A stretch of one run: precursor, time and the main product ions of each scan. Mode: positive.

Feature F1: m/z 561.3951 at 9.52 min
{"msms": [[192.961, 0.10], [210.973, 0.07], [350.083, 0.05], [354.142, 0.07], [392.999, 0.05], [395.109, 0.05], [423.216, 0.05], [436.478, 0.05], [459.229, 0.06], [477.222, 0.21], [485.595, 0.05], [523.711, 0.05], [546.992, 0.06], [561.394, 1.00]]}

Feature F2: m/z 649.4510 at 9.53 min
{"msms": [[104.048, 0.11], [104.111, 0.12], [167.042, 0.12], [184.071, 0.22], [227.187, 0.12], [304.159, 0.12], [331.016, 0.13], [432.036, 0.12], [460.026, 0.11], [503.291, 0.13], [519.579, 0.12], [527.201, 0.11], [606.271, 0.11], [649.443, 1.00]]}

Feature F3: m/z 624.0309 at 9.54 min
{"msms": [[477.989, 0.04], [540.005, 0.11], [558.014, 0.05], [622.028, 1.00]]}

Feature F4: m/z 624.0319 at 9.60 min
{"msms": [[393.970, 0.03], [477.988, 0.04], [540.006, 0.12], [558.013, 0.04], [622.029, 1.00]]}

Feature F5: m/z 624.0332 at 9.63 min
{"msms": [[393.971, 0.03], [475.995, 0.04], [477.990, 0.06], [540.005, 0.13], [558.016, 0.04], [622.029, 1.00]]}

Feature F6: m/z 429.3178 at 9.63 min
{"msms": [[131.002, 0.12], [136.934, 0.15], [193.151, 0.09], [317.098, 0.09], [321.204, 0.13], [337.182, 0.09], [339.217, 0.22], [340.225, 0.20], [353.067, 0.10], [357.232, 0.11], [358.240, 0.20], [359.242, 0.12], [361.222, 0.12], [429.316, 1.00]]}

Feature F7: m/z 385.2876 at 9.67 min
{"msms": [[101.949, 0.10], [160.076, 0.11], [177.053, 0.10], [195.068, 0.11], [240.933, 0.12], [248.159, 0.14], [260.935, 0.11], [267.926, 0.11], [277.907, 0.12], [283.268, 0.13], [293.174, 0.12], [300.136, 0.14], [310.029, 0.11], [385.288, 1.00]]}

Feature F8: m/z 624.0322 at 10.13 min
{"msms": [[475.993, 0.04], [477.989, 0.04], [540.006, 0.12], [558.015, 0.05], [622.029, 1.00]]}

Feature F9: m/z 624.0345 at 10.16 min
{"msms": [[393.969, 0.04], [477.988, 0.05], [540.005, 0.13], [558.016, 0.04], [622.028, 1.00]]}

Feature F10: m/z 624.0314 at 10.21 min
{"msms": [[455.986, 0.03], [475.994, 0.03], [477.989, 0.05], [540.005, 0.11], [558.016, 0.05], [622.029, 1.00]]}

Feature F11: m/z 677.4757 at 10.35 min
{"msms": [[91.066, 0.12], [172.072, 0.12], [184.074, 0.44], [401.133, 0.13], [432.992, 0.13], [447.036, 0.14], [507.780, 0.14], [509.557, 0.19], [512.526, 0.13], [563.603, 0.13], [584.151, 0.14], [615.790, 0.14], [640.288, 0.16], [677.478, 1.00]]}

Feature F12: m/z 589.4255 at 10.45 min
{"msms": [[163.153, 0.07], [274.164, 0.07], [296.037, 0.08], [306.026, 0.09], [335.004, 0.08], [341.185, 0.09], [350.992, 0.08], [423.971, 0.08], [443.186, 0.11], [457.022, 0.09], [466.048, 0.07], [483.930, 0.10], [522.905, 0.07], [589.426, 1.00]]}

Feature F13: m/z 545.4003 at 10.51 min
{"msms": [[120.079, 0.11], [208.002, 0.11], [318.194, 0.11], [322.916, 0.10], [338.419, 0.10], [342.311, 0.11], [366.118, 0.11], [371.101, 0.10], [381.311, 0.11], [420.017, 0.10], [461.264, 0.18], [531.286, 0.11], [543.308, 0.10], [545.399, 1.00]]}

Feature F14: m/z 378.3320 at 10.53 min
{"msms": [[107.086, 0.23], [115.959, 0.10], [121.982, 0.11], [202.169, 0.11], [239.098, 0.14], [260.059, 0.11], [271.241, 0.13], [284.257, 0.12], [289.250, 0.12], [289.966, 0.11], [302.887, 0.10], [335.188, 0.13], [341.166, 0.13], [378.335, 1.00]]}

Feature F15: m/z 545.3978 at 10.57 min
{"msms": [[214.013, 0.13], [293.178, 0.59], [311.187, 1.00], [311.235, 0.11], [329.200, 0.24], [340.152, 0.12], [341.298, 0.13], [349.175, 0.13], [378.344, 0.12], [449.973, 0.11], [458.150, 0.12], [461.265, 0.22], [522.555, 0.11], [545.400, 0.52]]}

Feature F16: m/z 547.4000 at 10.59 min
{"msms": [[208.002, 0.05], [293.176, 0.43], [294.183, 0.15], [296.177, 0.04], [310.933, 0.04], [311.187, 1.00], [312.194, 0.09], [322.115, 0.04], [329.199, 0.40], [330.193, 0.04], [331.209, 0.05], [454.493, 0.04], [504.122, 0.04], [545.400, 0.14]]}

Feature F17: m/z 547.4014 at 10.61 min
{"msms": [[200.985, 0.08], [207.999, 0.10], [293.179, 0.78], [294.183, 0.10], [295.182, 0.07], [311.189, 1.00], [312.188, 0.20], [329.197, 0.35], [341.310, 0.07], [399.437, 0.06], [443.239, 0.09], [461.252, 0.11], [462.258, 0.11], [545.394, 0.12]]}

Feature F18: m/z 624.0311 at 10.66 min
{"msms": [[393.970, 0.04], [455.988, 0.03], [475.992, 0.04], [477.988, 0.05], [540.004, 0.15], [558.015, 0.05], [622.029, 1.00], [624.032, 0.03]]}

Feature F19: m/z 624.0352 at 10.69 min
{"msms": [[415.970, 0.03], [475.993, 0.04], [477.987, 0.05], [540.004, 0.12], [558.016, 0.04], [622.028, 1.00]]}

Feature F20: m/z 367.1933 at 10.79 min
{"msms": [[97.967, 0.09], [105.000, 0.06], [119.017, 0.07], [133.032, 0.06], [145.106, 0.06], [169.054, 0.06], [178.032, 0.07], [181.051, 0.07], [191.035, 0.06], [201.168, 0.05], [209.043, 0.07], [254.072, 0.06], [281.183, 0.05], [367.193, 1.00]]}

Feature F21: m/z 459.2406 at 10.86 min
{"msms": [[100.041, 0.09], [129.994, 0.09], [199.099, 0.11], [214.006, 0.09], [248.056, 0.09], [249.080, 0.11], [269.234, 0.09], [355.973, 0.10], [367.193, 1.00], [368.193, 0.48], [369.192, 0.12], [369.216, 0.11], [385.205, 0.09], [457.355, 0.11]]}

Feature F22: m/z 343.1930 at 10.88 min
{"msms": [[105.070, 0.14], [110.979, 0.08], [119.017, 0.08], [128.986, 0.07], [131.082, 0.08], [133.099, 0.08], [145.032, 0.07], [165.027, 0.07], [193.049, 0.09], [211.066, 0.09], [241.072, 0.07], [319.193, 0.21], [337.205, 0.28], [343.193, 1.00]]}

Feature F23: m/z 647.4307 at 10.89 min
{"msms": [[327.218, 0.05], [328.223, 0.05], [343.193, 1.00], [344.196, 0.25], [345.205, 0.07], [361.203, 0.26], [362.208, 0.06], [367.194, 0.83], [368.198, 0.16], [369.197, 0.04], [385.205, 0.06]]}

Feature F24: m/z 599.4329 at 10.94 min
{"msms": [[303.215, 0.04], [313.201, 0.04], [317.177, 0.06], [319.192, 0.78], [319.380, 0.03], [320.197, 0.16], [337.204, 1.00], [338.209, 0.21], [339.215, 0.03], [343.194, 0.08], [355.217, 0.09], [360.211, 0.03], [361.209, 0.04], [543.336, 0.06]]}

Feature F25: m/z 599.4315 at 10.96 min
{"msms": [[174.076, 0.03], [319.193, 0.95], [319.241, 0.06], [320.198, 0.19], [323.173, 0.03], [336.233, 0.03], [337.202, 1.00], [338.207, 0.35], [339.211, 0.05], [343.194, 0.04], [355.214, 0.14], [356.215, 0.06], [361.086, 0.03], [477.233, 0.03]]}

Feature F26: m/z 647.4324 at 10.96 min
{"msms": [[299.144, 0.04], [325.208, 0.04], [327.215, 0.17], [343.193, 0.72], [344.195, 0.22], [351.214, 0.04], [361.204, 0.20], [362.210, 0.05], [367.194, 1.00], [368.195, 0.29], [369.194, 0.11], [385.202, 0.04], [629.446, 0.10], [647.430, 0.05]]}

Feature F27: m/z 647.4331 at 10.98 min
{"msms": [[117.850, 0.04], [327.217, 0.08], [330.158, 0.05], [343.193, 0.62], [344.198, 0.19], [345.227, 0.06], [361.204, 0.20], [362.205, 0.06], [367.194, 1.00], [368.195, 0.18], [369.204, 0.12], [385.204, 0.04], [386.200, 0.04], [386.228, 0.04]]}

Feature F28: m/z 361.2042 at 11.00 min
{"msms": [[130.999, 0.15], [153.022, 0.16], [155.015, 0.14], [168.976, 0.14], [170.993, 0.18], [176.992, 0.14], [186.989, 0.14], [189.017, 0.14], [197.011, 0.18], [319.193, 1.00], [320.195, 0.22], [337.205, 0.54], [338.203, 0.23], [355.216, 0.20]]}

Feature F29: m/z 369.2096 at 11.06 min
{"msms": [[97.969, 0.17], [110.978, 0.10], [123.013, 0.14], [154.998, 0.09], [159.049, 0.08], [217.071, 0.09], [251.092, 0.11], [271.933, 0.10], [273.107, 0.08], [279.119, 0.10], [288.945, 0.09], [300.129, 0.09], [367.195, 0.28], [369.210, 1.00]]}

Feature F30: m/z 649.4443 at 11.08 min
{"msms": [[333.814, 0.04], [337.195, 0.04], [343.189, 0.29], [344.195, 0.05], [351.220, 0.05], [353.233, 0.08], [361.199, 0.06], [362.212, 0.06], [367.193, 0.35], [368.194, 0.11], [369.208, 1.00], [370.213, 0.36], [371.236, 0.05], [387.223, 0.08]]}

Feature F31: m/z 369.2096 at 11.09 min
{"msms": [[110.975, 0.13], [133.101, 0.12], [149.028, 0.11], [179.040, 0.14], [181.057, 0.11], [209.047, 0.13], [221.079, 0.13], [231.063, 0.12], [235.960, 0.09], [279.119, 0.12], [313.140, 0.08], [329.143, 0.09], [367.194, 0.28], [369.209, 1.00]]}

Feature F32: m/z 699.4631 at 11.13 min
{"msms": [[159.114, 0.11], [206.042, 0.11], [270.028, 0.11], [314.167, 0.13], [319.199, 0.17], [353.238, 0.14], [367.193, 0.60], [368.197, 0.29], [369.211, 1.00], [370.212, 0.27], [370.253, 0.11], [387.218, 0.17], [408.043, 0.12], [556.679, 0.12]]}

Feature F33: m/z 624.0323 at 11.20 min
{"msms": [[393.970, 0.03], [475.993, 0.04], [477.989, 0.04], [540.006, 0.11], [558.017, 0.05], [622.029, 1.00]]}

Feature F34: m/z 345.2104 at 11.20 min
{"msms": [[97.970, 0.11], [99.855, 0.11], [110.974, 0.10], [131.000, 0.16], [147.115, 0.14], [179.042, 0.11], [195.067, 0.21], [211.059, 0.10], [265.112, 0.12], [284.203, 0.10], [305.243, 0.13], [313.213, 0.18], [343.200, 0.43], [345.206, 1.00]]}

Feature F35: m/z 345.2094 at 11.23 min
{"msms": [[105.000, 0.11], [110.977, 0.14], [115.980, 0.06], [119.096, 0.06], [173.111, 0.07], [182.112, 0.07], [193.049, 0.12], [209.093, 0.08], [231.088, 0.07], [265.108, 0.10], [297.209, 0.08], [312.156, 0.06], [343.188, 0.07], [345.206, 1.00]]}

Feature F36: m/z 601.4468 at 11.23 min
{"msms": [[343.194, 0.08], [344.196, 0.06], [345.208, 1.00], [346.213, 0.24], [347.216, 0.09], [363.219, 0.45], [364.220, 0.11]]}

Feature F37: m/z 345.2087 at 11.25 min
{"msms": [[97.066, 0.06], [127.074, 0.07], [151.044, 0.08], [191.039, 0.06], [195.069, 0.09], [207.068, 0.10], [213.078, 0.08], [220.071, 0.06], [225.122, 0.06], [234.090, 0.08], [283.114, 0.07], [299.182, 0.06], [332.217, 0.06], [345.209, 1.00]]}

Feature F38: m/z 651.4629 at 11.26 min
{"msms": [[310.159, 0.05], [313.163, 0.03], [329.235, 0.09], [343.195, 0.13], [344.193, 0.04], [345.208, 1.00], [346.212, 0.30], [347.205, 0.11], [349.209, 0.09], [361.205, 0.04], [363.219, 0.50], [364.225, 0.11], [365.225, 0.04], [369.218, 0.06]]}

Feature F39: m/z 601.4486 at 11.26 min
{"msms": [[343.190, 0.17], [345.208, 1.00], [346.210, 0.30], [347.212, 0.05], [349.205, 0.04], [361.201, 0.03], [363.218, 0.50], [364.223, 0.12], [367.203, 0.03]]}

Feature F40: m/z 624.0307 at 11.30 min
{"msms": [[393.969, 0.03], [477.988, 0.04], [540.005, 0.12], [558.015, 0.04], [622.028, 1.00]]}

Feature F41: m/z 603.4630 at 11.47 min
{"msms": [[319.194, 0.11], [320.201, 0.03], [321.209, 0.69], [322.211, 0.13], [323.226, 0.04], [325.199, 0.04], [337.204, 0.23], [338.210, 0.05], [339.219, 1.00], [340.221, 0.25], [341.220, 0.04], [355.219, 0.04], [357.231, 0.23], [358.225, 0.06]]}

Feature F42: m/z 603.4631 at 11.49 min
{"msms": [[319.191, 0.10], [321.209, 0.85], [322.212, 0.13], [323.214, 0.04], [337.201, 0.07], [338.202, 0.03], [339.219, 1.00], [340.222, 0.19], [341.225, 0.03], [357.230, 0.26], [358.235, 0.07]]}

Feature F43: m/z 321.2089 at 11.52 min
{"msms": [[93.065, 0.13], [95.088, 0.13], [109.096, 0.14], [121.099, 0.15], [149.131, 0.22], [177.917, 0.13], [190.909, 0.14], [191.190, 0.24], [195.165, 0.13], [209.087, 0.14], [222.006, 0.13], [247.240, 0.24], [265.236, 0.14], [321.209, 1.00]]}

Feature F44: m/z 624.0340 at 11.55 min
{"msms": [[393.968, 0.04], [475.991, 0.04], [477.988, 0.05], [540.005, 0.15], [558.015, 0.05], [622.029, 1.00]]}

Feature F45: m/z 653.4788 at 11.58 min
{"msms": [[355.248, 0.04], [369.209, 0.06], [371.224, 1.00], [371.359, 0.03], [372.229, 0.20], [389.234, 0.25], [390.239, 0.06]]}

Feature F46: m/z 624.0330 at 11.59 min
{"msms": [[393.971, 0.04], [475.993, 0.04], [477.989, 0.06], [540.006, 0.15], [558.018, 0.05], [622.029, 1.00], [624.034, 0.04]]}

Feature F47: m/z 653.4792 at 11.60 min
{"msms": [[109.031, 0.04], [254.114, 0.04], [294.122, 0.04], [299.085, 0.04], [345.213, 0.05], [351.223, 0.04], [369.212, 0.14], [369.261, 0.04], [370.215, 0.04], [371.224, 1.00], [372.226, 0.15], [373.230, 0.10], [389.237, 0.22], [547.272, 0.04]]}

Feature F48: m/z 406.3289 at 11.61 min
{"msms": [[107.017, 0.07], [135.008, 0.08], [264.263, 0.07], [319.193, 0.10], [321.210, 1.00], [322.213, 0.11], [335.221, 0.07], [337.209, 0.11], [339.216, 0.81], [340.221, 0.37], [357.229, 0.20], [358.239, 0.09], [371.223, 0.11], [389.232, 0.11]]}

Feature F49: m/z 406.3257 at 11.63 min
{"msms": [[124.999, 0.12], [184.071, 0.18], [184.094, 0.13], [193.033, 0.13], [199.065, 0.13], [319.194, 0.13], [321.211, 0.75], [322.210, 0.19], [339.220, 1.00], [340.220, 0.48], [341.247, 0.12], [357.230, 0.25], [363.228, 0.13], [371.225, 0.21]]}

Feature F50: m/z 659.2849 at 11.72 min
{"msms": [[124.961, 0.13], [298.054, 0.16], [306.974, 0.13], [340.178, 0.15], [351.236, 0.13], [354.183, 0.14], [357.040, 0.14], [359.719, 0.14], [425.965, 0.15], [445.140, 0.13], [459.105, 0.13], [487.057, 0.13], [522.164, 0.13], [659.281, 1.00]]}

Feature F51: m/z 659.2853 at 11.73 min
{"msms": [[158.978, 0.08], [159.118, 0.08], [173.142, 0.09], [182.096, 0.08], [257.060, 0.08], [272.194, 0.11], [279.006, 0.09], [317.155, 0.08], [348.216, 0.08], [351.294, 0.08], [352.138, 0.08], [479.061, 0.08], [539.031, 0.09], [659.283, 1.00]]}

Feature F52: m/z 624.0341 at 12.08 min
{"msms": [[475.993, 0.03], [477.988, 0.05], [540.004, 0.11], [558.013, 0.04], [622.029, 1.00]]}

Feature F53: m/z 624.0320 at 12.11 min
{"msms": [[393.969, 0.03], [475.992, 0.03], [477.990, 0.05], [540.004, 0.14], [558.016, 0.05], [622.029, 1.00], [624.031, 0.03]]}

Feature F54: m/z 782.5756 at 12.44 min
{"msms": [[124.996, 0.05], [142.173, 0.05], [146.981, 0.10], [184.072, 1.00], [185.076, 0.08], [312.117, 0.05], [362.233, 0.05], [524.509, 0.05], [639.554, 0.05], [643.598, 0.07], [723.372, 0.05], [723.476, 0.15], [723.523, 0.06], [755.544, 0.05]]}

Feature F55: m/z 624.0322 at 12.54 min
{"msms": [[393.969, 0.03], [477.989, 0.05], [540.006, 0.14], [558.021, 0.05], [622.029, 1.00]]}

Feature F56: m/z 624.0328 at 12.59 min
{"msms": [[393.969, 0.03], [477.987, 0.05], [540.005, 0.13], [558.014, 0.05], [622.029, 1.00]]}

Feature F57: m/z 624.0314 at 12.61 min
{"msms": [[393.970, 0.04], [455.987, 0.03], [475.994, 0.03], [477.989, 0.06], [540.004, 0.14], [558.018, 0.06], [622.029, 1.00], [624.033, 0.04]]}

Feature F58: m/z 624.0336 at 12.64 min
{"msms": [[393.972, 0.03], [477.989, 0.05], [540.005, 0.12], [558.015, 0.04], [622.028, 1.00]]}

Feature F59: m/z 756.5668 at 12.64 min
{"msms": [[117.902, 0.04], [124.996, 0.04], [166.064, 0.04], [184.073, 1.00], [185.080, 0.10], [198.005, 0.04], [204.081, 0.04], [264.264, 0.06], [305.024, 0.04], [337.271, 0.05], [393.355, 0.04], [507.354, 0.05], [697.486, 0.05], [756.559, 0.15]]}

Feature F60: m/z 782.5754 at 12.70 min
{"msms": [[124.996, 0.05], [184.073, 1.00], [185.077, 0.05], [186.076, 0.07], [267.239, 0.05], [391.314, 0.08], [396.216, 0.05], [600.503, 0.06], [641.573, 0.07], [643.589, 0.06], [721.468, 0.05], [723.487, 0.07], [780.556, 0.05], [782.567, 0.05]]}

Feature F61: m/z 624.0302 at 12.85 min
{"msms": [[455.987, 0.03], [475.992, 0.04], [477.989, 0.05], [540.004, 0.13], [558.016, 0.06], [622.029, 1.00], [624.034, 0.04]]}

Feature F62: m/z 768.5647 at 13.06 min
{"msms": [[145.099, 0.12], [146.981, 0.24], [184.073, 1.00], [185.076, 0.13], [381.941, 0.11], [399.751, 0.11], [623.501, 0.14], [624.503, 0.29], [625.514, 0.23], [627.544, 0.14], [709.502, 0.14], [710.535, 0.15], [711.534, 0.14], [727.481, 0.13]]}

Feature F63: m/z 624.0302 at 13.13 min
{"msms": [[393.969, 0.04], [455.989, 0.04], [475.993, 0.03], [477.988, 0.04], [540.006, 0.14], [558.018, 0.04], [622.028, 1.00], [624.034, 0.03]]}

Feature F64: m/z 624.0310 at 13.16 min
{"msms": [[475.993, 0.03], [477.990, 0.04], [540.005, 0.12], [558.012, 0.04], [622.028, 1.00], [624.036, 0.04]]}

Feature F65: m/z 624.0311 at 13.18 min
{"msms": [[477.988, 0.04], [540.003, 0.13], [558.013, 0.05], [622.028, 1.00], [624.031, 0.04]]}

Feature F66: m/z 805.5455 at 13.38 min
{"msms": [[125.000, 0.05], [146.983, 0.10], [184.073, 1.00], [185.077, 0.05], [601.516, 0.03], [621.484, 0.11], [622.497, 0.05], [623.506, 0.03], [745.474, 0.06], [746.483, 0.03]]}

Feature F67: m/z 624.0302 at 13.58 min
{"msms": [[477.987, 0.05], [540.005, 0.12], [558.017, 0.04], [622.029, 1.00], [624.033, 0.03]]}

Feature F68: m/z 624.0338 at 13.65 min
{"msms": [[393.969, 0.03], [455.986, 0.03], [475.994, 0.03], [477.988, 0.05], [540.006, 0.13], [558.016, 0.06], [622.029, 1.00], [624.033, 0.04]]}

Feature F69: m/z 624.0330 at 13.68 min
{"msms": [[393.968, 0.03], [455.983, 0.03], [475.990, 0.03], [477.989, 0.07], [540.004, 0.13], [558.015, 0.06], [622.028, 1.00], [624.030, 0.03]]}

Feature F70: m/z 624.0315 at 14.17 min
{"msms": [[413.976, 0.03], [455.986, 0.03], [475.990, 0.03], [477.988, 0.05], [540.004, 0.12], [558.014, 0.05], [622.028, 1.00], [624.036, 0.03]]}

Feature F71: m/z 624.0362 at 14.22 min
{"msms": [[393.971, 0.03], [475.992, 0.03], [477.988, 0.05], [540.005, 0.11], [558.016, 0.05], [622.029, 1.00], [624.033, 0.03]]}

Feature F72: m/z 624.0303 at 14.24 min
{"msms": [[475.993, 0.05], [477.987, 0.06], [540.006, 0.13], [558.015, 0.05], [622.030, 1.00], [624.027, 0.04]]}

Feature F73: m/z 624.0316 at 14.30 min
{"msms": [[393.971, 0.03], [455.989, 0.03], [477.987, 0.06], [540.007, 0.13], [622.029, 1.00]]}

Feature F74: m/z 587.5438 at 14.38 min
{"msms": [[117.971, 0.11], [172.977, 0.08], [200.952, 0.10], [216.013, 0.09], [216.923, 0.11], [218.927, 0.09], [288.849, 0.13], [371.991, 0.09], [416.818, 0.09], [456.223, 0.09], [484.356, 0.09], [545.309, 0.08], [586.042, 0.08], [587.549, 1.00]]}

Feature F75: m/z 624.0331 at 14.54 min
{"msms": [[413.973, 0.03], [475.995, 0.05], [477.987, 0.06], [540.005, 0.14], [558.016, 0.06], [622.029, 1.00], [624.032, 0.04]]}

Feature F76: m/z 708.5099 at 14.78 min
{"msms": [[226.953, 0.11], [343.022, 0.11], [383.140, 0.13], [396.750, 0.12], [440.213, 0.15], [495.267, 0.79], [496.264, 0.40], [551.329, 0.81], [552.331, 0.40], [607.388, 1.00], [608.395, 0.38], [663.453, 0.65], [664.451, 0.39], [665.443, 0.12]]}

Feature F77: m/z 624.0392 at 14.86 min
{"msms": [[413.979, 0.03], [455.992, 0.04], [475.991, 0.04], [477.988, 0.06], [540.009, 0.13], [558.012, 0.04], [622.029, 1.00], [624.039, 0.04]]}

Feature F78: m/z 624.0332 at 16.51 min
{"msms": [[477.988, 0.05], [540.006, 0.10], [558.016, 0.05], [622.028, 1.00]]}

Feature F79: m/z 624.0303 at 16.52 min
{"msms": [[393.970, 0.03], [477.989, 0.05], [540.004, 0.14], [558.015, 0.05], [622.028, 1.00]]}

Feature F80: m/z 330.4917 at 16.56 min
{"msms": [[128.870, 0.21], [156.874, 0.26], [172.861, 0.89], [190.873, 1.00], [201.861, 0.26], [202.871, 0.22], [204.879, 0.20], [208.881, 0.56], [218.871, 0.22], [226.895, 0.42], [228.870, 0.22], [246.863, 0.31], [264.872, 0.29], [282.884, 0.29]]}

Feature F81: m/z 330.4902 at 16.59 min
{"msms": [[172.860, 0.95], [190.872, 1.00], [200.867, 0.33], [201.860, 0.25], [202.872, 0.53], [204.883, 0.25], [208.882, 0.63], [218.865, 0.30], [222.902, 0.25], [226.892, 0.53], [230.888, 0.29], [246.858, 0.27], [264.872, 0.30], [282.880, 0.26]]}

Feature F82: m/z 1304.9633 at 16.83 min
{"msms": [[471.787, 0.10], [582.033, 0.13], [623.036, 0.12], [683.937, 0.14], [685.926, 0.13], [701.958, 1.00], [702.963, 0.16], [703.041, 0.09], [703.951, 0.40], [705.952, 0.10], [711.950, 0.26], [713.957, 0.11], [793.654, 0.13], [1022.382, 0.11]]}

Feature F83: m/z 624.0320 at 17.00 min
{"msms": [[475.991, 0.03], [477.988, 0.04], [540.003, 0.10], [558.014, 0.03], [622.028, 1.00]]}

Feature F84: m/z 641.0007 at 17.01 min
{"msms": [[382.859, 0.47], [388.836, 0.55], [417.849, 0.44], [448.813, 0.46], [454.790, 0.44], [463.828, 0.48], [481.821, 0.49], [482.875, 0.47], [501.275, 0.49], [530.299, 0.49], [579.944, 0.53], [582.017, 0.53], [602.029, 1.00], [603.028, 0.64]]}

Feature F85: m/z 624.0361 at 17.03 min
{"msms": [[477.992, 0.05], [540.009, 0.11], [558.020, 0.04], [622.035, 1.00]]}

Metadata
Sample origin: Mus musculus
Instrument: maXis
Preparation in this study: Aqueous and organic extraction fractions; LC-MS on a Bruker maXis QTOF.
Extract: aqueous
Title: Mouse dataset
Accession: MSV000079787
